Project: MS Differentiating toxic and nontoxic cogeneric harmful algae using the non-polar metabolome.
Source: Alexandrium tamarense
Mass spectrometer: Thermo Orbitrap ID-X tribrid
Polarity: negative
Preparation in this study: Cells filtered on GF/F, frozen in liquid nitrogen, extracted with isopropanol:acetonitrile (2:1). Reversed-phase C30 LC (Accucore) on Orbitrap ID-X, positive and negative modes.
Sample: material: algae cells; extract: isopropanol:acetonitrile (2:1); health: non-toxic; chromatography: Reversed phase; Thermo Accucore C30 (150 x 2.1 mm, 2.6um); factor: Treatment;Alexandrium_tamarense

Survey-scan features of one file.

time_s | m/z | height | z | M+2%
204 | 192.989 | 9.8e4 | - | -
204 | 835.498 | 8.8e4 | - | -
204 | 850.496 | 8.4e4 | - | -
204 | 449.023 | 8.2e4 | - | -
204 | 1006.578 | 1.6e5 | 1 | -
204 | 738.553 | 1.1e5 | - | -
204 | 156.981 | 8.3e4 | - | -
204 | 1019.614 | 8.1e4 | 1 | -
205 | 458.397 | 2.8e5 | 1 | -
205 | 159.975 | 2.0e5 | - | -
205 | 676.479 | 9.3e4 | - | -
205 | 792.563 | 4.1e5 | 1 | -
205 | 993.664 | 3.5e5 | 1 | 22
205 | 861.585 | 3.4e5 | 1 | -
205 | 773.500 | 2.2e5 | 1 | -
205 | 509.395 | 2.1e5 | - | -
205 | 971.554 | 2.1e5 | 1 | 25
205 | 949.534 | 2.0e5 | 1 | -
205 | 654.487 | 1.9e5 | - | -
205 | 533.389 | 1.4e5 | - | -
205 | 1351.689 | 1.1e5 | - | -
205 | 300.992 | 9.5e4 | - | -
205 | 387.026 | 9.0e4 | - | -
205 | 877.580 | 8.3e4 | - | -
205 | 399.010 | 7.8e4 | - | -
206 | 792.527 | 4.7e5 | 1 | 29
206 | 602.446 | 2.2e5 | 1 | -
206 | 680.430 | 1.4e5 | 1 | -
206 | 259.002 | 1.4e5 | - | -
206 | 778.493 | 1.0e5 | - | -
206 | 1237.694 | 1.0e5 | 1 | -
206 | 732.503 | 9.4e4 | - | -
206 | 913.569 | 8.8e4 | - | -
206 | 683.420 | 8.7e4 | - | -
206 | 370.994 | 8.5e4 | - | -
206 | 435.007 | 8.2e4 | - | -
206 | 250.995 | 7.7e4 | - | -
207 | 507.479 | 1.8e5 | - | -
207 | 822.537 | 1.5e5 | 1 | -
207 | 888.571 | 1.3e5 | - | -
207 | 878.600 | 1.2e5 | - | -
207 | 804.563 | 1.1e5 | - | -
207 | 868.595 | 4.8e5 | 1 | 21
207 | 851.564 | 2.4e5 | - | -
207 | 672.488 | 1.3e5 | 1 | -
207 | 1555.080 | 8.6e4 | - | -
208 | 1553.992 | 2.4e5 | 1 | 44
208 | 812.484 | 1.4e5 | - | -
208 | 1580.005 | 1.1e5 | 1 | -
208 | 1386.004 | 8.8e4 | - | -
208 | 173.435 | 2.2e5 | - | -
208 | 807.538 | 2.2e5 | 1 | -
208 | 809.490 | 2.2e5 | 1 | -
208 | 1015.529 | 2.1e5 | 1 | -
208 | 793.475 | 1.8e5 | - | -
208 | 777.250 | 1.4e5 | - | -
208 | 1538.051 | 1.4e5 | 1 | 73
208 | 1614.027 | 1.3e5 | 1 | -
208 | 870.546 | 1.1e5 | - | -
208 | 640.461 | 9.4e4 | - | -
208 | 600.466 | 7.7e4 | - | -
209 | 1553.956 | 2.1e5 | - | -
209 | 1001.550 | 1.5e5 | 1 | -
209 | 713.485 | 1.3e5 | 1 | -
209 | 771.546 | 2.9e5 | - | -
209 | 759.491 | 2.8e5 | - | -
209 | 763.466 | 2.3e5 | 1 | -
209 | 191.498 | 1.4e5 | - | -
209 | 835.477 | 1.3e5 | - | -
209 | 760.481 | 1.3e5 | - | -
209 | 772.559 | 1.1e5 | - | -
209 | 724.573 | 1.1e5 | - | -
209 | 808.494 | 1.0e5 | - | -
210 | 865.408 | 2.9e5 | 1 | 43
210 | 173.436 | 2.2e5 | - | -
210 | 854.600 | 1.8e5 | - | -
210 | 1537.049 | 1.5e5 | - | -
210 | 774.516 | 1.2e5 | - | -
210 | 836.573 | 4.1e5 | 1 | -
210 | 730.475 | 2.4e5 | 1 | -
210 | 1554.958 | 2.2e5 | 1 | -
210 | 1600.044 | 1.8e5 | 1 | -
210 | 753.979 | 1.6e5 | - | -
210 | 1633.073 | 1.5e5 | 1 | -
210 | 805.503 | 1.1e5 | - | -
210 | 1604.065 | 7.7e4 | - | -
211 | 717.495 | 3.0e5 | 1 | -
211 | 818.569 | 1.3e5 | - | -
211 | 1003.562 | 1.3e5 | - | -
211 | 1513.998 | 8.4e4 | - | -
212 | 1366.976 | 3.3e5 | 1 | 41
212 | 975.532 | 3.0e5 | 1 | -
212 | 999.498 | 2.1e5 | 1 | -
212 | 811.464 | 1.9e5 | 1 | -
212 | 763.501 | 1.4e5 | - | -
212 | 225.008 | 1.4e5 | - | -
212 | 1237.777 | 1.0e5 | 1 | -
212 | 743.511 | 8.7e4 | - | -
212 | 705.471 | 1.5e5 | - | -
212 | 877.580 | 1.5e5 | 1 | -
